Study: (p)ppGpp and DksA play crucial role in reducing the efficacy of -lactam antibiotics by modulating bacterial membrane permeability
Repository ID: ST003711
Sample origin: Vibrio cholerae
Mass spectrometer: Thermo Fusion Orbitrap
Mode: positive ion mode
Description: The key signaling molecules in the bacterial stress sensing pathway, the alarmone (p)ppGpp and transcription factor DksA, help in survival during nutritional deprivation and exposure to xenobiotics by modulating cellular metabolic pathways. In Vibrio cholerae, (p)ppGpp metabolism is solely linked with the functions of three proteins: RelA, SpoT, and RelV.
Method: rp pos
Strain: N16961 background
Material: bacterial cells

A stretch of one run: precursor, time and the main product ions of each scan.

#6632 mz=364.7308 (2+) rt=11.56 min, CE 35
m/z (Th) | Int.
136.932 | 563
154.942 | 494
172.953 | 211
192.958 | 190
210.969 | 368
431.189 | 295
447.184 | 205
449.200 | 999
450.203 | 207
685.415 | 380

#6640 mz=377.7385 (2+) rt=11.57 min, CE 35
m/z (Th) | Int.
136.932 | 85
154.942 | 127
172.953 | 119
210.969 | 104
228.979 | 170
339.222 | 87
447.184 | 88
475.216 | 999
476.219 | 220
489.231 | 304

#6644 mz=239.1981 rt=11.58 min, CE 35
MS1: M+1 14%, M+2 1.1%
m/z (Th) | Int.
76.983 | 117
187.860 | 115
229.926 | 109
239.199 | 999

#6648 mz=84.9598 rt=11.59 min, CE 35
m/z (Th) | Int.
56.965 | 999
83.186 | 831

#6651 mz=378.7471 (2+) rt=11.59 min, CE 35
m/z (Th) | Int.
136.932 | 659
154.942 | 563
172.953 | 252
192.958 | 287
210.969 | 534
457.204 | 512
458.208 | 549
475.215 | 920
476.219 | 999
477.228 | 389

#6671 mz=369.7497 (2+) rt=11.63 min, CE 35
m/z (Th) | Int.
57.070 | 552
71.086 | 464
156.976 | 681
182.007 | 981
194.991 | 342
200.018 | 321
238.034 | 378
459.239 | 677
695.453 | 999
696.454 | 506

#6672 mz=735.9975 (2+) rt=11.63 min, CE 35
m/z (Th) | Int.
81.070 | 156
95.086 | 197
290.935 | 163
457.205 | 317
475.215 | 504
570.192 | 134
575.506 | 999
576.509 | 462
577.519 | 193
598.225 | 188

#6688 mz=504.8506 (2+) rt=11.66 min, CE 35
m/z (Th) | Int.
136.932 | 95
192.958 | 89
210.969 | 107
377.740 | 774
378.242 | 256
457.205 | 589
458.208 | 83
475.215 | 999
476.219 | 152
711.430 | 242

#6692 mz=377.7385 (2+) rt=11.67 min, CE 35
m/z (Th) | Int.
136.932 | 289
154.942 | 208
192.958 | 134
197.985 | 79
210.969 | 239
321.211 | 120
457.205 | 550
458.208 | 122
475.215 | 999
476.219 | 210

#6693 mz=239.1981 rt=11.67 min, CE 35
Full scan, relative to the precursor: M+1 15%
m/z (Th) | Int.
62.970 | 76
81.070 | 86
197.235 | 89
239.199 | 999

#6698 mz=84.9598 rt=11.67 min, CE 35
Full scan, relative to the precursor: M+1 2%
m/z (Th) | Int.
53.950 | 932
56.965 | 999
58.981 | 763
59.839 | 746
69.767 | 905

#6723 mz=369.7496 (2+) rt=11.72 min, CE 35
m/z (Th) | Int.
57.070 | 547
156.975 | 488
182.007 | 999
194.991 | 486
200.018 | 441
238.034 | 438
431.207 | 536
459.237 | 830
695.454 | 841
696.457 | 511

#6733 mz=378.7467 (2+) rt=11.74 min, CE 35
m/z (Th) | Int.
136.932 | 670
154.942 | 478
192.958 | 282
210.969 | 453
449.199 | 213
457.204 | 538
458.208 | 417
475.215 | 999
476.219 | 843
477.230 | 285

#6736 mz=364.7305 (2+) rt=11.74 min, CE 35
m/z (Th) | Int.
136.932 | 480
154.942 | 405
172.953 | 168
192.958 | 177
210.969 | 377
431.189 | 270
447.183 | 154
449.200 | 999
685.415 | 328
686.418 | 145

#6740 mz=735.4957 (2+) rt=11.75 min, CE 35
m/z (Th) | Int.
81.070 | 125
95.086 | 168
447.183 | 111
457.205 | 254
475.215 | 402
570.193 | 102
575.506 | 999
576.510 | 244
598.224 | 160
735.497 | 135

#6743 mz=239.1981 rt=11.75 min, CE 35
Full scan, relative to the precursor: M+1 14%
m/z (Th) | Int.
55.968 | 96
73.047 | 90
89.060 | 95
98.080 | 106
102.870 | 91
239.199 | 999

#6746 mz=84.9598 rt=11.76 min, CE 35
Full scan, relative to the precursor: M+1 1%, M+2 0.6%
m/z (Th) | Int.
56.965 | 999
58.877 | 702
65.447 | 596

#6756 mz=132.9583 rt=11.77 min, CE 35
m/z (Th) | Int.
51.990 | 35
68.983 | 586
73.014 | 42
73.065 | 199
86.993 | 999
91.024 | 77
101.009 | 160
105.004 | 924
119.019 | 609
123.015 | 47

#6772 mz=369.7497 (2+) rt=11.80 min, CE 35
m/z (Th) | Int.
57.070 | 524
156.975 | 673
182.007 | 999
194.991 | 507
200.018 | 602
238.033 | 629
431.207 | 615
459.238 | 681
695.454 | 885
696.456 | 512

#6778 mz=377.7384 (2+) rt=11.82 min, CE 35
m/z (Th) | Int.
136.932 | 276
154.942 | 221
192.958 | 138
210.969 | 229
321.212 | 112
447.184 | 84
457.204 | 559
458.208 | 129
475.215 | 999
476.219 | 208

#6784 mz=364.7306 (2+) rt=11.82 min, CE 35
m/z (Th) | Int.
136.932 | 475
154.942 | 408
172.953 | 203
192.958 | 213
210.969 | 414
431.189 | 315
447.184 | 176
449.199 | 999
685.415 | 439
686.419 | 185

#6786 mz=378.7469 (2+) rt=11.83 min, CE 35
m/z (Th) | Int.
136.932 | 700
154.942 | 539
192.958 | 277
210.969 | 483
449.199 | 303
457.204 | 547
458.208 | 405
475.215 | 999
476.218 | 766
477.229 | 284

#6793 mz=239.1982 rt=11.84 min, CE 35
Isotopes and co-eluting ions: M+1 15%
m/z (Th) | Int.
81.070 | 76
84.960 | 101
95.086 | 87
130.090 | 71
132.161 | 83
239.199 | 999

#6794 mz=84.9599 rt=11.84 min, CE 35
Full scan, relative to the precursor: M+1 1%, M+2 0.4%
m/z (Th) | Int.
50.922 | 742
53.334 | 754
55.811 | 717
58.810 | 741
59.190 | 739
59.544 | 719
65.179 | 777
66.215 | 999
66.636 | 825
77.871 | 730

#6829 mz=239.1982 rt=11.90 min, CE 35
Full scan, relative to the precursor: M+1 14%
m/z (Th) | Int.
75.903 | 66
84.960 | 79
135.899 | 64
180.854 | 68
239.199 | 999

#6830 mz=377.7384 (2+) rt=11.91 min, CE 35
m/z (Th) | Int.
136.932 | 269
154.942 | 194
172.953 | 92
192.958 | 141
210.969 | 217
321.211 | 106
457.205 | 535
458.208 | 124
475.215 | 999
476.219 | 222

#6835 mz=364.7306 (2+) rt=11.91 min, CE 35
m/z (Th) | Int.
136.932 | 569
154.942 | 499
172.953 | 174
192.958 | 220
210.969 | 348
431.189 | 321
447.183 | 153
449.200 | 999
450.203 | 195
685.415 | 375

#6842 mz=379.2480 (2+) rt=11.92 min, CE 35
m/z (Th) | Int.
136.932 | 999
154.942 | 805
192.958 | 378
210.969 | 715
449.199 | 777
457.204 | 505
475.215 | 971
476.218 | 531
477.230 | 570
713.445 | 578

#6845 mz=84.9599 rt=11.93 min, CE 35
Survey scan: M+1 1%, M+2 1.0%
m/z (Th) | Int.
56.225 | 722
56.965 | 999
60.282 | 752
68.656 | 645
69.228 | 608
74.033 | 789
84.960 | 674

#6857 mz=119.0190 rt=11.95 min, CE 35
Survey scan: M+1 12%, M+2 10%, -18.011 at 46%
m/z (Th) | Int.
51.941 | 683
54.066 | 732
69.070 | 799
87.081 | 738
90.969 | 999

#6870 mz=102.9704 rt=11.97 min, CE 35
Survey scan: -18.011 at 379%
m/z (Th) | Int.
56.965 | 914
69.453 | 847
73.641 | 834
93.524 | 999

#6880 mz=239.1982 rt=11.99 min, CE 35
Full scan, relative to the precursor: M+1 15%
m/z (Th) | Int.
57.070 | 57
84.960 | 84
97.065 | 58
146.898 | 51
213.870 | 47
239.199 | 999

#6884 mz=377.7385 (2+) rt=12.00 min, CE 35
m/z (Th) | Int.
136.932 | 266
154.942 | 231
172.953 | 84
192.958 | 135
210.969 | 203
321.211 | 108
457.204 | 473
458.209 | 104
475.215 | 999
476.219 | 216

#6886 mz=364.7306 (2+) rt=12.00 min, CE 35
m/z (Th) | Int.
136.932 | 569
154.942 | 459
172.953 | 198
192.958 | 254
210.969 | 336
431.189 | 311
447.184 | 167
449.200 | 999
685.415 | 360
686.417 | 165

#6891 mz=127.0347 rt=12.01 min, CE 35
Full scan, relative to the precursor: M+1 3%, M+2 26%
m/z (Th) | Int.
67.055 | 391
69.070 | 514
71.050 | 434
78.997 | 352
85.065 | 559
97.008 | 414
99.004 | 610
109.102 | 574
113.019 | 999
127.035 | 475

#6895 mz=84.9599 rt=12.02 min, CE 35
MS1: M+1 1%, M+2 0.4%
m/z (Th) | Int.
51.531 | 685
53.305 | 678
56.965 | 999
69.892 | 606
71.952 | 797
72.164 | 699

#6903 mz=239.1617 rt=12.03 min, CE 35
m/z (Th) | Int.
60.009 | 113
62.968 | 112
84.960 | 185
89.060 | 118
95.086 | 129
178.812 | 111
239.163 | 999

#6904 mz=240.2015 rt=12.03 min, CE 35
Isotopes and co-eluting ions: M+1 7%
m/z (Th) | Int.
58.915 | 321
84.960 | 333
113.069 | 424
133.011 | 386
198.167 | 378
240.202 | 999

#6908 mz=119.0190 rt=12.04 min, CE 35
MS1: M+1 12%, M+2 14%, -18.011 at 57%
m/z (Th) | Int.
62.214 | 751
70.644 | 999
72.465 | 768
79.051 | 842
80.974 | 776
91.547 | 788

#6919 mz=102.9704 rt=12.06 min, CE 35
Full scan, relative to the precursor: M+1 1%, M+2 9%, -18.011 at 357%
m/z (Th) | Int.
64.927 | 999
68.054 | 918
69.062 | 924
78.942 | 895

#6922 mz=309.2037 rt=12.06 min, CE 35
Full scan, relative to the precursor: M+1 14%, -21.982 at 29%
m/z (Th) | Int.
84.960 | 138
88.971 | 54
201.020 | 57
247.889 | 61
286.956 | 63
309.205 | 999

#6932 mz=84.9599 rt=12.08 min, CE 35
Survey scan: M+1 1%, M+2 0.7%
m/z (Th) | Int.
50.043 | 488
56.965 | 999
58.928 | 456
64.765 | 545
83.410 | 460

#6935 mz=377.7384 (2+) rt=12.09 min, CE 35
m/z (Th) | Int.
136.932 | 331
154.942 | 254
172.953 | 144
192.958 | 182
210.969 | 280
457.205 | 617
458.210 | 140
475.215 | 999
476.219 | 239
489.230 | 149

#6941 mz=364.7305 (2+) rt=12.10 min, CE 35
m/z (Th) | Int.
136.932 | 264
154.942 | 310
172.953 | 223
192.958 | 202
210.969 | 304
431.190 | 247
449.200 | 999
450.202 | 185
685.419 | 246
686.415 | 172

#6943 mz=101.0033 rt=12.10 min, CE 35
m/z (Th) | Int.
50.311 | 124
51.402 | 136
55.055 | 709
57.374 | 126
59.050 | 999
61.561 | 133
83.086 | 154

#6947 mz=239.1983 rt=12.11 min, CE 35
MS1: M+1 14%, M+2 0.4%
m/z (Th) | Int.
75.998 | 44
81.070 | 94
84.960 | 99
96.982 | 43
102.054 | 44
167.972 | 47
239.199 | 999

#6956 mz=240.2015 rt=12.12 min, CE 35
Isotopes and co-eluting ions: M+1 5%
m/z (Th) | Int.
84.960 | 355
100.109 | 344
173.824 | 352
240.202 | 999

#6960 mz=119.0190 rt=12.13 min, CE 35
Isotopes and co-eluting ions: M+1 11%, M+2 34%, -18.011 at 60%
m/z (Th) | Int.
54.295 | 819
56.076 | 830
59.766 | 714
64.902 | 878
71.360 | 788
111.475 | 999

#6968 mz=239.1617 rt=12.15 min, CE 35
m/z (Th) | Int.
62.951 | 144
74.050 | 133
80.874 | 110
84.960 | 182
87.063 | 122
94.923 | 114
113.058 | 103
126.020 | 116
162.875 | 124
239.163 | 999

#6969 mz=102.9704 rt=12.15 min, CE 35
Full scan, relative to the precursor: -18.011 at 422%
m/z (Th) | Int.
71.001 | 960
77.047 | 999
80.906 | 824

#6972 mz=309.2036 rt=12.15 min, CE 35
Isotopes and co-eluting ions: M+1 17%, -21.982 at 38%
m/z (Th) | Int.
84.960 | 75
132.912 | 60
139.846 | 83
155.079 | 62
181.804 | 59
182.046 | 57
208.994 | 59
209.786 | 66
300.858 | 62
309.205 | 999

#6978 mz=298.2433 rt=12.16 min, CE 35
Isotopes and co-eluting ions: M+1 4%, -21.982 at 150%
m/z (Th) | Int.
58.900 | 46
138.064 | 47
149.952 | 42
150.000 | 64
150.010 | 47
298.245 | 999

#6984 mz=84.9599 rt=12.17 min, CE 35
m/z (Th) | Int.
54.081 | 648
56.965 | 999
61.017 | 638
67.027 | 688

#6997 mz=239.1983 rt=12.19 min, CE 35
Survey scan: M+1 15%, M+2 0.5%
m/z (Th) | Int.
84.960 | 58
101.950 | 47
163.130 | 64
167.153 | 55
239.199 | 999

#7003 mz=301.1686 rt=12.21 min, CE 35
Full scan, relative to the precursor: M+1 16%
m/z (Th) | Int.
56.965 | 323
57.924 | 93
70.981 | 185
84.960 | 999
161.013 | 179
233.143 | 236
268.923 | 216
271.284 | 113
273.175 | 239
301.170 | 891

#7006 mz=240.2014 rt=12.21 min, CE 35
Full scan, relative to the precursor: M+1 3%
m/z (Th) | Int.
71.988 | 394
90.911 | 381
226.263 | 437
233.953 | 356
240.203 | 999

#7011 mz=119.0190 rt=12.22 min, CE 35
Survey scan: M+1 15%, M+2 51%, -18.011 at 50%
m/z (Th) | Int.
51.470 | 890
51.727 | 781
72.081 | 999
78.841 | 842
92.062 | 819
92.102 | 818
113.547 | 840

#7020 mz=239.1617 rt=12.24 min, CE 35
m/z (Th) | Int.
59.050 | 119
66.890 | 107
84.960 | 202
94.131 | 113
132.989 | 120
230.942 | 108
239.163 | 999

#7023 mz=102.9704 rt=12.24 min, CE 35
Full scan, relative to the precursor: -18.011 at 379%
m/z (Th) | Int.
50.085 | 791
56.123 | 832
61.570 | 826
78.758 | 999
79.954 | 820
86.363 | 826

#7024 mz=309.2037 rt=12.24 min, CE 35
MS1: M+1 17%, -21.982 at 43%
m/z (Th) | Int.
73.978 | 65
84.960 | 103
101.994 | 72
155.035 | 68
181.020 | 78
225.764 | 82
309.204 | 999

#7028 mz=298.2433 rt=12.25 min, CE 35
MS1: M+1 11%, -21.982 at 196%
m/z (Th) | Int.
59.967 | 52
72.911 | 61
84.960 | 109
122.886 | 54
169.156 | 48
178.139 | 61
179.016 | 49
214.888 | 54
243.047 | 62
298.245 | 999

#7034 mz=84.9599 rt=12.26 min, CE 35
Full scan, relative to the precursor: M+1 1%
m/z (Th) | Int.
50.120 | 395
52.181 | 356
56.374 | 358
56.965 | 999
58.365 | 371
61.960 | 378
73.966 | 362

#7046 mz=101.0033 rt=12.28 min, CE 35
m/z (Th) | Int.
55.054 | 999
57.937 | 304
59.049 | 438
65.979 | 228

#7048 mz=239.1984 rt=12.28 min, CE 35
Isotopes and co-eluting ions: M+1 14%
m/z (Th) | Int.
53.925 | 42
118.068 | 47
130.169 | 48
220.986 | 50
239.199 | 999

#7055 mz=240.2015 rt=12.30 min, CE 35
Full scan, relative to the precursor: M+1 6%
m/z (Th) | Int.
111.144 | 258
114.002 | 310
169.841 | 309
189.240 | 327
238.147 | 289
240.202 | 999

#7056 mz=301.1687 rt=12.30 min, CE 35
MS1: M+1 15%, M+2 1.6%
m/z (Th) | Int.
56.965 | 319
65.994 | 122
70.981 | 264
84.960 | 999
233.143 | 270
268.923 | 146
273.175 | 246
286.932 | 204
301.170 | 895

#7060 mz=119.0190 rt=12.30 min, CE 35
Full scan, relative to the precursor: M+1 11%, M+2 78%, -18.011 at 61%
m/z (Th) | Int.
50.647 | 876
54.474 | 791
61.623 | 842
70.332 | 862
72.045 | 999
92.595 | 822
94.176 | 779
110.688 | 812

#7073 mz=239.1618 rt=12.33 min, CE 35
m/z (Th) | Int.
74.060 | 146
81.070 | 217
84.960 | 204
239.163 | 999

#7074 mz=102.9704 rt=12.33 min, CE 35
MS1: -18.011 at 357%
m/z (Th) | Int.
60.811 | 993
67.508 | 917
71.325 | 941
82.575 | 999

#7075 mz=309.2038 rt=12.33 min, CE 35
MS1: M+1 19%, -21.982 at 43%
m/z (Th) | Int.
51.915 | 83
54.041 | 78
84.960 | 97
130.005 | 76
164.869 | 72
166.005 | 83
202.031 | 85
260.756 | 75
309.205 | 999

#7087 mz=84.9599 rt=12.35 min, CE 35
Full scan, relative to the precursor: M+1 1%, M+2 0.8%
m/z (Th) | Int.
53.407 | 999
58.205 | 746
60.953 | 878
69.833 | 787
70.529 | 801

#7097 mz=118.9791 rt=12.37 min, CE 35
m/z (Th) | Int.
56.595 | 834
57.148 | 837
57.481 | 848
77.141 | 807
94.123 | 926
95.522 | 999
98.633 | 838
101.414 | 961
106.904 | 851
109.702 | 863

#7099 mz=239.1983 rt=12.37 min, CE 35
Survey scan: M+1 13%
m/z (Th) | Int.
54.938 | 45
56.073 | 43
81.070 | 57
97.113 | 50
170.874 | 49
173.808 | 43
239.199 | 999

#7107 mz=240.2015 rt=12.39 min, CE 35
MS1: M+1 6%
m/z (Th) | Int.
66.965 | 321
99.015 | 319
199.206 | 363
210.092 | 338
228.783 | 348
240.203 | 999

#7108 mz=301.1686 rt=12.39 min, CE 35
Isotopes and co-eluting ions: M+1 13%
m/z (Th) | Int.
56.965 | 256
83.889 | 159
84.960 | 999
133.018 | 167
161.012 | 171
268.923 | 284
273.175 | 325
273.237 | 150
286.933 | 292
301.170 | 820

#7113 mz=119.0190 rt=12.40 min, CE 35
m/z (Th) | Int.
74.149 | 860
95.274 | 765
104.983 | 999

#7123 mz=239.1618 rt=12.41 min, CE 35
m/z (Th) | Int.
95.086 | 180
116.331 | 134
119.410 | 133
119.808 | 160
130.812 | 132
139.274 | 137
147.209 | 138
169.701 | 133
182.690 | 144
239.163 | 999

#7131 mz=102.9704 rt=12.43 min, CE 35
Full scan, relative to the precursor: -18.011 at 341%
m/z (Th) | Int.
53.310 | 844
56.281 | 952
67.165 | 800
76.900 | 796
91.672 | 863
92.924 | 811
98.226 | 999

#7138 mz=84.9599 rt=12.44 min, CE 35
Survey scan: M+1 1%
m/z (Th) | Int.
56.965 | 999
57.031 | 556
59.427 | 466
67.865 | 431

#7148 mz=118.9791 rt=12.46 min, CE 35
m/z (Th) | Int.
52.320 | 907
68.870 | 845
79.134 | 999
99.334 | 949

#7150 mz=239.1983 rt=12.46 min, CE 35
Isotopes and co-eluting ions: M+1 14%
m/z (Th) | Int.
67.054 | 52
93.884 | 51
95.086 | 64
135.918 | 61
140.136 | 54
209.941 | 60
222.280 | 50
239.199 | 999

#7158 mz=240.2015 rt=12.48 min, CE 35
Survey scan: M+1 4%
m/z (Th) | Int.
90.086 | 610
107.005 | 600
145.030 | 617
158.158 | 755
163.064 | 626
240.203 | 999

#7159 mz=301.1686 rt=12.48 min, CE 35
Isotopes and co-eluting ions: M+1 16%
m/z (Th) | Int.
56.965 | 257
71.030 | 173
84.960 | 869
130.905 | 167
190.804 | 199
233.142 | 273
268.923 | 261
273.175 | 223
286.933 | 298
301.170 | 999

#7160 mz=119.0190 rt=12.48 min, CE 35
m/z (Th) | Int.
50.324 | 976
50.447 | 927
56.869 | 888
60.726 | 994
72.081 | 895
85.154 | 896
90.897 | 986
107.341 | 866
112.452 | 950
116.222 | 999

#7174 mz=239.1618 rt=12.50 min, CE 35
m/z (Th) | Int.
57.070 | 192
90.998 | 154
100.054 | 178
112.012 | 149
170.982 | 149
177.922 | 157
216.895 | 167
239.163 | 999

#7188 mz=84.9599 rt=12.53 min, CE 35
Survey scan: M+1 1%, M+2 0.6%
m/z (Th) | Int.
56.965 | 999
59.525 | 836
65.333 | 746
66.692 | 722
68.693 | 757
69.888 | 757
81.735 | 764

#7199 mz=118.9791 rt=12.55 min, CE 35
m/z (Th) | Int.
70.128 | 974
91.055 | 940
98.486 | 996
114.120 | 999

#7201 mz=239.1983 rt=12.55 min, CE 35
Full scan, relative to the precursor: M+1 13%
m/z (Th) | Int.
60.914 | 70
73.040 | 55
93.070 | 70
119.866 | 70
140.848 | 64
236.194 | 66
239.199 | 999

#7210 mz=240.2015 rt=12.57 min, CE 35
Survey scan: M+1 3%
m/z (Th) | Int.
58.041 | 740
117.069 | 756
124.087 | 779
125.912 | 601
148.114 | 711
185.950 | 625
220.081 | 692
240.203 | 999

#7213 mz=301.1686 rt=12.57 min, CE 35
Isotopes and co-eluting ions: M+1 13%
m/z (Th) | Int.
56.965 | 407
75.082 | 204
84.960 | 954
87.979 | 181
106.073 | 184
252.269 | 203
273.176 | 226
286.933 | 308
301.170 | 999

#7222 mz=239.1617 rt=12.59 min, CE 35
m/z (Th) | Int.
57.070 | 208
98.100 | 181
239.163 | 999

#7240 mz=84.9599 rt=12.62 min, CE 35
m/z (Th) | Int.
50.282 | 926
50.578 | 865
51.237 | 818
51.708 | 852
53.062 | 779
53.383 | 861
57.146 | 999
62.010 | 857
64.744 | 944

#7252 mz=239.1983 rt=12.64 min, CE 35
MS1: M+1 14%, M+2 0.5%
m/z (Th) | Int.
81.070 | 70
155.816 | 63
239.199 | 999

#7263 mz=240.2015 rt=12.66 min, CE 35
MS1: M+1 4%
m/z (Th) | Int.
53.926 | 578
54.429 | 456
67.612 | 499
81.631 | 498
148.230 | 541
162.517 | 540
216.407 | 599
240.202 | 999

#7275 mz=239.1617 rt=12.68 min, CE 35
m/z (Th) | Int.
50.128 | 161
50.294 | 165
53.244 | 146
56.284 | 163
60.654 | 149
67.112 | 166
109.491 | 157
111.302 | 163
126.719 | 155
239.162 | 999

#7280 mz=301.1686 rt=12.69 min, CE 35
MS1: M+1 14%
m/z (Th) | Int.
56.965 | 361
65.992 | 205
84.960 | 882
107.899 | 238
109.092 | 206
135.979 | 249
146.837 | 206
197.133 | 223
286.934 | 317
301.170 | 999

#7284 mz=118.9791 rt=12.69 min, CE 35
m/z (Th) | Int.
57.060 | 653
70.959 | 765
72.045 | 999
103.080 | 611
105.004 | 760

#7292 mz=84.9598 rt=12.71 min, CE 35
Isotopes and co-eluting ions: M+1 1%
m/z (Th) | Int.
56.338 | 895
57.799 | 776
63.666 | 999
64.602 | 894
74.721 | 907

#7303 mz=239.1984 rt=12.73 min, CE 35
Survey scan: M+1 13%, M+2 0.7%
m/z (Th) | Int.
67.055 | 90
84.960 | 78
100.007 | 66
109.101 | 85
141.021 | 66
239.199 | 999

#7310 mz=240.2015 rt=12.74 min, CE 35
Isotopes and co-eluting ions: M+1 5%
m/z (Th) | Int.
151.017 | 603
153.002 | 578
155.173 | 596
191.972 | 667
240.202 | 999
